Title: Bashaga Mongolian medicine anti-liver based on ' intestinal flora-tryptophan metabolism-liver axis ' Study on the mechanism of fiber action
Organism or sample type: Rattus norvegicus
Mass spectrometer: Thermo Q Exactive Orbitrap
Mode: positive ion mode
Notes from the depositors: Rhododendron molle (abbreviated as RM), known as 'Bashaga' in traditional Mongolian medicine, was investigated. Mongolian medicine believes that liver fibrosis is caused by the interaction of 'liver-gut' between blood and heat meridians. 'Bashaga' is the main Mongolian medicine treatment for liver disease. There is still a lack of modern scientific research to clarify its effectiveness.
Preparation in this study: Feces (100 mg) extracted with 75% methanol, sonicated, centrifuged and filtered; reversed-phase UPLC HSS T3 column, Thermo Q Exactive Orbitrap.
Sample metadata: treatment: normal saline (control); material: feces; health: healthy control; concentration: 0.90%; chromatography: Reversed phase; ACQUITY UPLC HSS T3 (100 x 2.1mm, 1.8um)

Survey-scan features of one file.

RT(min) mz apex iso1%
2.46 232.1547 2.1e6 -
2.46 329.1711 2.0e6 -
2.46 168.0659 2.0e6 -
2.46 244.1184 2.0e6 -
2.46 195.1132 1.9e6 -
2.46 144.1022 1.8e6 -
2.46 220.1006 1.8e6 -
2.46 286.1289 1.8e6 -
2.50 182.0816 2.2e7 9
2.50 136.0621 8.8e6 -
2.50 252.1095 8.3e6 -
2.50 136.0760 8.2e6 -
2.50 165.0550 7.5e6 -
2.50 268.1044 3.7e6 -
2.50 138.0552 2.9e6 10
2.50 497.1984 2.8e6 -
2.50 123.0445 2.5e6 -
2.50 267.1344 2.1e6 -
2.50 186.0765 2.1e6 -
2.50 147.0444 2.0e6 -
2.53 196.0972 5.7e7 11
2.53 174.1241 1.7e7 -
2.53 152.0570 8.8e6 -
2.53 209.1288 7.9e6 10
2.53 276.1082 7.2e6 13
2.53 261.1449 3.7e6 11
2.53 239.1394 3.0e6 12
2.53 194.1180 2.0e6 -
2.53 240.0870 1.9e6 -
2.57 132.1023 7.4e7 7
2.57 434.1896 1.1e7 18
2.57 184.0609 8.2e6 -
2.60 150.0917 1.2e7 11
2.60 362.1604 3.8e6 -
2.60 166.0503 2.4e6 -
2.60 215.1395 2.4e6 -
2.60 355.1869 2.4e6 -
2.60 180.1023 2.1e6 -
2.60 212.0922 2.0e6 -
2.64 210.1130 6.2e6 10
2.64 127.0507 5.0e6 -
2.64 324.1812 4.0e6 16
2.64 217.1552 2.6e6 -
2.64 131.9746 2.5e6 -
2.67 269.1500 4.8e6 -
2.67 225.1238 2.1e6 -
2.67 251.1395 2.0e6 -
2.71 120.0813 7.7e7 9
2.71 166.0867 6.7e7 9
2.71 226.1078 2.9e7 12
2.71 113.9642 2.4e7 2
2.71 223.1446 8.0e6 14
2.71 182.9856 7.4e6 5
2.71 336.1558 5.6e6 16
2.71 227.9958 2.9e6 -
2.71 118.0657 2.7e6 -
2.71 248.1146 2.5e6 -
2.71 281.1501 2.2e6 13
2.74 220.1184 1.3e7 9
2.74 283.1656 5.3e6 -
2.74 233.1500 4.2e6 -
2.74 228.0507 3.3e6 -
2.74 265.1551 2.6e6 14
2.74 219.1344 2.2e6 -
2.78 346.1655 7.7e6 -
2.78 229.1551 6.4e6 11
2.78 128.1438 3.8e6 -
2.78 203.1395 2.6e6 -
2.78 189.1238 2.3e6 -
2.81 271.1657 3.7e7 13
2.81 158.0816 3.6e6 -
2.85 295.1658 1.9e7 15
2.85 162.0553 1.0e7 -
2.85 231.1708 5.4e6 13
2.85 208.0609 5.3e6 -
2.85 240.1235 4.3e6 -
2.85 261.1450 3.8e6 -
2.85 237.1602 2.8e6 14
2.88 188.0711 1.6e7 10
2.88 205.0977 5.0e6 -
2.88 311.1607 3.0e6 15
2.88 297.1814 2.4e6 -
2.88 319.1658 1.8e6 -
2.92 325.1764 1.9e7 15
2.92 385.1766 2.0e6 -
2.96 310.1478 4.1e6 -
2.96 197.1290 4.1e6 -
2.96 309.1815 4.0e6 19
2.96 180.1024 4.0e6 -
2.96 234.1243 2.4e6 -
2.96 220.1549 2.4e6 -
2.96 256.1912 1.9e6 -
2.99 263.1391 1.8e6 17
3.03 144.0812 2.5e6 -
3.06 190.0503 3.2e7 10
3.06 122.0969 2.5e7 8
3.06 258.2069 1.1e7 14
3.06 275.1394 5.0e6 16
3.06 245.1864 4.4e6 12
3.06 302.1967 4.0e6 -
3.06 278.1966 2.5e6 15
3.10 162.0553 9.2e7 9
3.10 208.0609 7.5e7 10
3.10 138.0553 7.7e6 -
3.10 172.5204 6.6e6 15
3.10 303.0067 5.7e6 -
3.10 231.1132 4.0e6 16
3.10 134.0604 2.9e6 -
3.10 194.1180 2.0e6 -
3.13 439.1869 2.1e6 -
3.17 130.1594 3.2e8 9
3.17 279.1707 3.9e6 16
3.17 333.1337 2.4e6 -
3.24 179.0706 5.5e6 -
3.24 235.1696 3.9e6 17
3.24 306.1915 3.7e6 -
3.24 326.1054 3.2e6 -
3.24 163.1121 3.0e6 13
3.24 637.2873 2.7e6 31
3.24 223.1696 2.2e6 -
3.28 154.9906 2.6e7 -
3.28 135.1172 7.9e6 12
3.28 227.1282 5.0e6 13
3.28 195.1384 4.9e6 14
3.28 191.1070 3.3e6 -
3.28 340.0847 3.2e6 -
3.28 213.1489 3.2e6 -
3.28 209.1177 2.7e6 -
3.28 462.2892 2.5e6 26
3.28 577.3352 2.4e6 -
3.28 121.1017 2.4e6 -
3.28 118.0657 2.4e6 -
3.28 336.2385 2.2e6 -
3.31 192.0659 2.9e7 10
3.31 340.2600 5.0e6 -
3.31 468.3077 4.5e6 25
3.31 193.1228 4.4e6 11
3.31 395.2912 3.1e6 26
3.31 198.1282 2.6e6 -
3.31 484.3025 2.0e6 29
3.35 146.0604 3.0e7 11
3.35 396.8021 9.9e6 51
3.35 453.3442 7.4e6 46
3.35 792.5961 6.4e6 -
3.35 814.5781 5.4e6 49
3.35 174.0554 3.1e6 -
3.35 509.8865 3.0e6 56
3.35 128.0499 3.0e6 -
3.35 927.6624 2.9e6 48
3.35 905.6805 2.3e6 53
3.35 338.0690 2.1e6 -
3.35 133.1015 2.0e6 11
3.38 235.1081 4.3e6 -
3.38 211.1333 3.5e6 12
3.38 179.1070 2.7e6 -
3.38 225.1126 2.3e6 -
3.42 110.0206 1.7e7 -
3.42 249.1489 2.2e6 -
3.45 595.3496 5.2e7 37
3.45 164.0709 7.4e6 -
3.45 593.3340 4.5e6 37
3.45 364.2334 4.3e6 -
3.49 452.3122 3.9e6 26
3.49 281.1176 2.4e6 18
3.49 180.1023 2.1e6 10
3.52 177.0550 7.1e6 -
3.52 305.1864 3.4e6 -
3.52 348.1446 2.4e6 -
3.52 195.0656 2.4e6 -
3.52 226.1077 2.1e6 10
3.56 313.1074 6.0e6 18
3.56 172.2063 5.9e6 -
3.56 295.0969 4.4e6 -
3.56 233.1540 4.3e6 15
3.56 422.2755 3.5e6 17
3.56 309.2064 3.3e6 18
3.56 291.1958 2.3e6 17
3.63 381.3116 5.9e6 24
3.63 244.2275 3.6e6 -
3.63 237.1853 3.1e6 15
3.63 197.1177 2.9e6 -
3.63 393.2752 2.7e6 -
3.63 369.2256 2.7e6 20
3.63 293.2115 2.4e6 19
3.63 417.3326 2.1e6 21
3.63 243.0881 2.0e6 -
3.63 311.2220 2.0e6 18
3.67 377.2804 4.1e6 23
3.67 112.0185 4.0e6 -
3.67 401.3380 3.9e6 24
3.67 299.1281 2.5e6 -
3.67 441.2025 2.1e6 25
3.70 111.0208 1.1e7 -
3.70 367.2099 2.1e6 -
3.74 148.0760 4.6e6 -
3.78 395.2909 1.9e7 23
3.78 315.1230 3.2e6 20
3.81 176.0709 4.9e6 -
3.81 130.0655 4.0e6 -
3.81 399.3223 3.4e6 22
3.81 146.0603 2.0e6 -
3.88 379.2958 1.0e8 23
3.88 383.3271 1.1e7 22
3.88 124.0873 4.8e6 -
3.88 361.2852 3.9e6 -
3.88 365.3167 3.1e6 -
3.88 359.3272 2.8e6 -
3.92 180.1022 2.4e6 -
3.96 200.2376 7.6e8 14
3.96 201.2355 1.9e6 -
3.99 389.2689 7.8e6 29
3.99 371.2584 3.9e6 30
3.99 353.2478 1.9e6 -
4.07 307.2019 1.9e7 18
4.07 102.0345 5.1e6 -
4.07 113.9641 4.2e6 -
4.10 381.3114 2.5e7 22
4.10 385.3427 7.2e6 -
4.10 329.1838 3.4e6 -
4.10 130.0655 3.0e6 -
4.10 190.0866 2.7e6 -
4.10 279.2321 1.9e6 -
4.29 124.0873 1.0e7 5
4.29 391.2845 2.6e6 29
4.29 243.1018 2.0e6 -
4.33 373.2738 2.2e7 25
4.33 355.2632 1.3e7 24
4.33 299.1279 3.2e6 21
4.36 274.2742 1.0e7 18
4.40 228.2688 1.4e7 17
4.40 318.3005 4.8e6 -
4.40 177.0549 2.9e6 -
4.40 250.1123 2.2e6 -
4.43 261.1487 2.4e6 15
4.47 355.2458 2.9e6 19
4.47 167.1433 2.8e6 -
4.47 185.1539 2.6e6 -
4.47 209.1538 2.1e6 12
4.47 326.1051 1.9e6 -
4.51 297.2426 4.2e6 20
4.51 279.2321 4.0e6 18
4.51 329.2477 2.5e6 24
4.54 387.3585 1.8e6 -
4.62 302.2692 6.0e6 18
4.62 391.2846 2.8e6 26
4.83 389.2689 1.8e6 24
4.91 124.0873 1.1e7 6
4.98 500.3433 2.7e6 26
5.02 111.0207 7.8e6 -
5.05 330.2642 6.2e6 20
5.05 412.2546 2.8e6 -
5.13 375.2897 5.5e6 27
5.16 367.3322 2.4e6 24
5.16 318.3005 2.2e6 21
5.20 270.3157 5.5e7 19
5.20 124.0873 9.4e6 6
5.20 302.3056 3.5e6 -
5.24 111.0207 1.1e7 -
5.24 112.0184 4.3e6 -
5.31 357.2789 2.7e8 27
5.31 339.2685 8.2e6 24
5.31 221.1538 6.4e6 13
5.31 161.1327 3.0e6 11
5.31 275.2007 2.4e6 17
5.31 281.2477 2.1e6 -
5.38 111.0396 1.9e6 -
5.42 597.3646 4.6e7 36
5.42 619.3464 6.1e6 35
5.42 180.1020 4.3e6 10
5.42 595.3490 3.0e6 52
5.45 270.3157 1.3e8 19
5.53 282.2793 6.3e6 18
5.53 300.2898 4.4e6 17
5.56 286.2742 2.3e6 17
5.60 391.2843 2.3e7 25
5.60 470.2963 5.5e6 22
5.60 373.2739 5.3e6 27
5.60 135.0807 4.8e6 11
5.60 102.0344 4.6e6 -
5.67 355.2634 4.6e6 27
5.71 279.2321 5.2e6 18
5.71 297.2427 5.0e6 16
5.71 356.2796 3.9e6 -
5.71 337.2352 1.9e6 22
5.74 299.2583 4.4e6 18
5.74 302.3056 3.7e6 17
5.74 124.0873 2.8e6 -
5.74 263.2372 2.1e6 21
5.78 484.2757 2.3e6 23
5.82 425.3418 2.4e6 27
5.85 311.1855 3.1e6 20
5.89 357.2790 1.2e7 25
5.92 426.2617 1.8e7 19
5.96 102.0344 4.3e6 -
5.96 111.0396 2.1e6 -
6.00 298.3471 2.4e7 22
6.03 376.2596 4.4e7 22
6.03 393.2861 2.5e7 20
6.03 391.2846 9.0e6 24
6.03 373.2741 5.9e6 27
6.03 398.2417 5.0e6 25
6.03 355.2634 3.8e6 27
6.07 300.2899 1.3e7 18
6.07 421.3177 4.3e6 22
6.07 575.4899 2.3e6 43
6.07 438.2620 2.1e6 23
6.14 415.2117 5.9e6 26
6.14 528.3382 4.4e6 26
6.32 297.2426 3.8e6 19
6.36 124.0873 5.8e6 -
6.36 542.3176 3.0e6 23
6.40 183.0807 3.8e7 14
6.40 441.3365 9.8e6 28
6.40 459.3473 5.2e6 34
6.40 314.3055 5.1e6 22
6.40 118.0655 3.6e6 -
6.40 452.2774 3.4e6 25
6.40 423.3259 2.8e6 31
6.43 425.3417 7.2e6 34
6.43 443.3525 6.0e6 31
6.43 113.9641 5.8e6 -
6.47 102.0344 4.6e6 -
6.47 284.2949 3.8e6 20
6.50 209.1538 3.0e6 14
6.58 440.2775 6.0e7 21
6.58 478.2932 2.8e6 -
6.58 462.2594 2.2e6 24
6.58 422.2666 1.9e6 23
6.61 427.3575 5.8e6 31
6.65 260.0743 2.4e6 -
6.72 586.3799 6.0e6 28
6.72 124.0873 5.8e6 6
6.76 582.3428 2.0e6 41
6.79 357.2789 2.0e8 27
6.79 785.5923 3.4e7 54
6.79 339.2685 1.3e7 24
6.79 478.2932 7.6e6 26
6.79 500.2598 6.1e6 -
6.79 807.5743 6.0e6 54
6.79 375.2896 5.4e6 24
6.79 441.3367 4.6e6 35
6.79 604.3246 2.9e6 35
6.79 531.2731 2.6e6 33
6.79 321.2578 2.1e6 -
6.79 243.2109 1.9e6 -
6.83 298.3106 3.9e6 22
6.83 146.0602 2.8e6 10
6.83 192.0657 2.1e6 12
6.90 520.3402 1.3e7 27
6.90 355.2634 5.8e6 24
6.90 373.2739 5.5e6 25
6.90 600.3586 2.7e6 32
7.01 313.2738 3.5e6 20
7.05 110.0205 1.5e7 -
7.08 457.3316 5.4e6 35
7.08 369.2428 2.1e6 28
7.16 102.0344 3.7e6 -
7.16 462.2982 3.7e6 27
7.16 131.5338 2.1e6 -
7.16 496.3403 2.1e6 -
7.23 124.0873 1.8e6 -
7.27 454.2932 2.5e8 24
7.27 457.3677 1.1e7 33
7.27 907.5784 9.1e6 47
7.27 439.3575 8.1e6 31
7.27 436.2827 7.4e6 24
7.27 313.2738 5.0e6 19
7.27 421.3466 2.3e6 38
7.27 351.2532 2.2e6 19
7.30 476.2752 5.6e6 23
7.30 644.4217 2.5e6 26
7.37 371.2947 4.9e6 25
7.37 658.4008 2.0e6 38
7.45 496.3403 1.8e7 27
7.48 110.0205 8.0e6 -
7.48 124.0873 2.2e6 -
7.52 131.5337 2.9e6 -
7.52 443.1833 2.4e6 24
7.56 329.2688 3.8e6 18
7.56 351.2508 3.8e6 20
7.56 311.2582 3.1e6 22
7.59 279.2320 7.0e6 19
7.63 353.2687 3.7e6 26
7.63 393.2613 2.2e6 22
7.66 480.3088 5.6e6 25
7.66 439.3208 1.8e6 28
7.70 438.2982 8.8e6 23
7.81 154.9904 2.8e7 4
7.81 409.3466 8.6e6 32
7.81 427.3573 8.5e6 32
7.81 113.9641 7.7e6 -
7.81 169.9775 6.1e6 -
7.81 141.9836 4.1e6 -
7.85 522.3557 7.5e6 29
7.85 480.3086 5.0e6 25
7.88 443.3521 2.2e7 29
7.88 281.2476 1.9e7 19
7.88 235.1694 6.1e6 14
7.88 425.3414 4.9e6 34
7.88 102.0344 2.3e6 -
